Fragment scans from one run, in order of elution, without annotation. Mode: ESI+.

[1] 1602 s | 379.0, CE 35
**dominant (33-100%)** 311.0,310.0

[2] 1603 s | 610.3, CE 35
**dominant (33-100%)** 448.2,397.2
**intermediate (8-33%)** 398.3,449.2,577.3,195.2,436.2,365.3,578.3,368.2,236.1
**minor (0-8%)** 366.3,437.3,369.2,174.3,224.2,592.4,591.3,434.3

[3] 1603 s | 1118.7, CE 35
**dominant (33-100%)** 1086.6,1100.7,956.0
**intermediate (8-33%)** 880.0

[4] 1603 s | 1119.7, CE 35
**dominant (33-100%)** 1082.1,1101.0,957.5
**intermediate (8-33%)** 748.1,429.2,986.0,925.3,913.8
**minor (0-8%)** 1075.7,366.2

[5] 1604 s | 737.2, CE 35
**dominant (33-100%)** 369.1,207.1,351.2,565.1
**intermediate (8-33%)** 574.9,355.1,385.1,583.2,421.2,701.2,403.1,719.0,547.1,368.0,367.1
**minor (0-8%)** 680.4,276.9,315.1,666.1,219.0,439.2,557.1,595.5,480.9,539.2,297.2,233.0,529.0,495.2,251.1,395.4,498.9,287.1,592.6,357.2,455.2

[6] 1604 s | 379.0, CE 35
**dominant (33-100%)** 311.0,310.1

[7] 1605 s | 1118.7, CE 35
**dominant (33-100%)** 1077.2,951.6,990.9,906.0

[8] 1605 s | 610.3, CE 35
**dominant (33-100%)** 448.2,397.2
**intermediate (8-33%)** 398.3,449.3,577.3,195.1,436.2,365.2,368.2,578.3,236.3
**minor (0-8%)** 366.3,592.2,437.3,434.3,174.2,369.3,591.2,192.2,224.2

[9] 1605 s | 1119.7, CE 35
**dominant (33-100%)** 707.2,939.0,486.5,1101.3,815.3,1087.7,795.6,869.7,873.4,789.9,913.2
**intermediate (8-33%)** 353.1,834.8,859.6,868.0,894.3,1021.8

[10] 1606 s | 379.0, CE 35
**dominant (33-100%)** 311.0
**intermediate (8-33%)** 310.0

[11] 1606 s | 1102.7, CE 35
**dominant (33-100%)** 665.3,666.2,1084.7
**intermediate (8-33%)** 647.2,648.4,1044.5,486.3,485.3,1083.9,892.4,607.3,608.4,504.2,1043.7
**minor (0-8%)** 339.3,989.6,874.4,746.3,971.0,487.4,514.4,893.4,372.4,891.3,598.7,731.4,860.5,536.0,505.2,391.2,835.2,618.4,1074.1,988.3,1074.7,632.3

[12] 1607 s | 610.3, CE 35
**dominant (33-100%)** 448.2,397.3,398.3
**intermediate (8-33%)** 449.2,577.3,195.1,436.1,365.2,368.2,578.4,236.2
**minor (0-8%)** 366.3,437.1,592.2,369.3,174.2,224.1,434.2,348.3,192.2,196.1

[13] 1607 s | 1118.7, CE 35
**dominant (33-100%)** 1077.8,822.0
**intermediate (8-33%)** 1080.2
**minor (0-8%)** 1075.7,879.5

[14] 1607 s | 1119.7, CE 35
**dominant (33-100%)** 1049.7,659.1,972.6,837.6,976.6,877.3,703.3,628.5,876.7
**intermediate (8-33%)** 1062.7,1083.3,993.8

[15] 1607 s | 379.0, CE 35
**dominant (33-100%)** 311.0
**intermediate (8-33%)** 310.0

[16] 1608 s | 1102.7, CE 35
**dominant (33-100%)** 665.3,666.2,1084.7
**intermediate (8-33%)** 647.3,648.4,1044.4,485.3,486.3,892.4,1083.7,607.3,339.1,1043.4
**minor (0-8%)** 971.5,893.4,504.3,891.5,834.3,632.2,608.4,514.4,988.5,970.4,372.3,391.3,487.2,357.2,598.5,536.2,1074.5,989.3,599.5,835.5,875.1,505.3

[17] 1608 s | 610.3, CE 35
**dominant (33-100%)** 448.2,397.3
**intermediate (8-33%)** 398.3,449.3,577.3,436.1,195.2,368.2,365.2,578.2,236.2
**minor (0-8%)** 366.2,437.2,592.2,413.2,434.1,224.2,174.1,348.3,380.3,369.2

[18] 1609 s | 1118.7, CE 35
**dominant (33-100%)** 320.4,920.6,695.4,810.2,776.7,746.2
**intermediate (8-33%)** 519.0,467.1,665.8,1054.7

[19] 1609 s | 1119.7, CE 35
**dominant (33-100%)** 1034.3,921.4,939.6,1091.5,1073.6,894.2,895.0,795.4
**intermediate (8-33%)** 654.4

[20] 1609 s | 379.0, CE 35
**dominant (33-100%)** 311.0
**intermediate (8-33%)** 310.0

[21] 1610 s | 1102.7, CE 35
**dominant (33-100%)** 665.3,666.3
**intermediate (8-33%)** 647.3,1083.6,485.3,1084.7,1043.5,892.4,648.3,1044.6,486.2,607.3
**minor (0-8%)** 891.4,339.2,971.5,745.0,970.4,632.4,893.5,504.3,357.3,988.4,536.4,514.2,608.2,372.4,778.5,598.2,874.4,859.4,834.4,989.4

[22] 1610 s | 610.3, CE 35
**dominant (33-100%)** 397.3,448.2
**intermediate (8-33%)** 449.2,398.3,577.3,195.1,436.1,368.1,365.2,578.3
**minor (0-8%)** 236.1,592.3,366.3,437.2,224.1,434.2,591.2,174.1

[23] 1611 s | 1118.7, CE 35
**dominant (33-100%)** 752.4,987.5,799.7,955.5,894.2,918.2,1100.6,910.6

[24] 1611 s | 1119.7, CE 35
**dominant (33-100%)** 392.4,682.2,757.3
**intermediate (8-33%)** 1075.8,1047.9

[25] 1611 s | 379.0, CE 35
**dominant (33-100%)** 311.0
**intermediate (8-33%)** 310.0

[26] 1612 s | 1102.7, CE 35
**dominant (33-100%)** 665.3,666.3,1084.7
**intermediate (8-33%)** 648.4,647.3,486.3,1044.3,485.3,1084.0,892.5,608.3,971.5,893.4,1074.6,607.3
**minor (0-8%)** 746.2,891.6,487.3,989.5,339.1,504.3,514.5,372.2,536.3,391.2,357.2,632.5,1043.3,620.4,834.3,970.6,599.4,340.3,619.3,874.6,873.4

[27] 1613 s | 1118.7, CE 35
**dominant (33-100%)** 990.5,1101.7,1046.3,501.7

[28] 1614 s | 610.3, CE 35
**dominant (33-100%)** 397.2,448.2
**intermediate (8-33%)** 577.3,449.2,398.2,195.1,436.1,368.2,365.2,578.3
**minor (0-8%)** 236.2,366.3,592.3,591.2,437.2,224.3,174.1,434.3,336.2

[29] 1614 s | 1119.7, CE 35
**dominant (33-100%)** 1033.9,642.4,950.2,830.1,913.5
**intermediate (8-33%)** 647.3,828.5,788.9,864.1,471.0

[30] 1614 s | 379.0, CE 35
**dominant (33-100%)** 311.0,310.0

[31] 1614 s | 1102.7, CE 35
**dominant (33-100%)** 665.3,666.3,1084.6
**intermediate (8-33%)** 648.4,647.3,486.2,485.3,1044.6,1083.5,892.5,608.4,1043.5,893.4
**minor (0-8%)** 891.6,339.1,971.4,487.4,607.2,1074.6,504.2,514.4,834.5,598.5,536.3,970.6,875.4,746.5,637.5,874.3,372.4,745.5,989.4,632.3,340.2,357.3,620.4

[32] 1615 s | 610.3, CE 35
**dominant (33-100%)** 397.2,448.2
**intermediate (8-33%)** 577.3,398.2,449.3,195.1,436.2,368.2,365.2,578.3
**minor (0-8%)** 236.3,366.3,434.1,592.3,437.3,224.2,369.2,591.2,174.2

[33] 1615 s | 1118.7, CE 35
**dominant (33-100%)** 577.6

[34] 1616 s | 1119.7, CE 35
**dominant (33-100%)** 1045.9,796.1
**intermediate (8-33%)** 1005.5,877.7,914.1,1044.4,683.6

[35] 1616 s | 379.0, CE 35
**dominant (33-100%)** 310.9
**intermediate (8-33%)** 310.0

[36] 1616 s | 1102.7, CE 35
**dominant (33-100%)** 665.3,666.4
**intermediate (8-33%)** 1084.7,485.4,647.3,486.3,1083.6,648.3,1043.3,1044.3,892.4,607.2
**minor (0-8%)** 339.2,970.3,891.4,745.4,487.3,971.5,893.5,1073.6,391.2,504.2,357.1,637.4,989.3,608.3,372.2,874.9,834.3,835.3,505.2,1074.5,514.1,778.5,875.8,598.4

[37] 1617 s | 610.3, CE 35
**dominant (33-100%)** 448.2,397.3
**intermediate (8-33%)** 398.3,449.3,577.3,195.2,436.1,365.3,368.2,578.3
**minor (0-8%)** 236.2,366.3,437.3,434.2,591.3,592.3,174.2,336.2,369.3,224.2,348.1

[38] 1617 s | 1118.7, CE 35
**dominant (33-100%)** 1086.9,846.6,1008.9,874.0
**intermediate (8-33%)** 895.4,971.0,689.9,956.8,656.5

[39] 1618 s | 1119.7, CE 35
**dominant (33-100%)** 1101.9,811.2,1075.6,1101.3
**intermediate (8-33%)** 981.3,1015.9

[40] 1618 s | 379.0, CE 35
**dominant (33-100%)** 311.0
**intermediate (8-33%)** 310.0
